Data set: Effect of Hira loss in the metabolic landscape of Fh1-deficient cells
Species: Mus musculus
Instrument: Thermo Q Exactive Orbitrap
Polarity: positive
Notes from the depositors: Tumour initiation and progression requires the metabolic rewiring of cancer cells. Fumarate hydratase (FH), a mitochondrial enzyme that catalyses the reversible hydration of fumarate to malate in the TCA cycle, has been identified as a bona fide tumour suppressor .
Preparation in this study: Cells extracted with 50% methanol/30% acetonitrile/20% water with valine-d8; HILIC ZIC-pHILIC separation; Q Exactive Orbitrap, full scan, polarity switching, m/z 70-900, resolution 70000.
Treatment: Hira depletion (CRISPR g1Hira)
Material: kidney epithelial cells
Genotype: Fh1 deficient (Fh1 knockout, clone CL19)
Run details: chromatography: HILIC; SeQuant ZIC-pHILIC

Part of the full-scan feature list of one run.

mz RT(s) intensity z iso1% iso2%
106.086 499 1.1e6 - - -
160.097 499 1.1e6 - - -
247.129 499 8.6e5 - - -
486.280 499 5.9e5 - - -
98.983 499 5.8e5 - - -
204.098 499 5.7e5 - - -
186.221 499 5.4e5 - - -
100.076 499 4.2e5 - - -
136.087 499 3.7e5 - - -
99.055 499 3.2e5 - - -
92.071 499 3.0e5 - - -
86.096 499 2.8e5 - - -
188.092 499 2.5e5 - - -
165.102 499 2.4e5 - - -
188.103 499 2.4e5 - - -
172.110 499 2.2e5 - - -
312.158 499 2.2e5 - - -
151.032 499 2.2e5 - - -
294.133 499 2.0e5 - - -
74.097 500 1.4e6 - - -
247.057 500 1.3e6 - - -
113.071 500 6.6e5 - - -
114.066 500 4.6e5 - - -
384.220 500 4.5e5 - - -
122.081 500 4.3e5 - - -
332.005 500 4.2e5 - - -
346.031 500 4.1e5 - - -
130.086 500 3.9e5 - - -
125.107 500 3.4e5 - - -
212.126 500 3.2e5 - - -
432.067 500 2.2e5 - - -
432.279 500 2.1e5 - - -
173.092 500 2.1e5 - - -
163.053 500 2.1e5 - - -
298.096 502 4.4e5 - - -
261.159 502 2.9e5 - - -
212.059 502 2.9e5 - - -
612.181 502 2.6e5 - - -
289.139 502 2.6e5 - - -
162.043 502 2.5e5 - - -
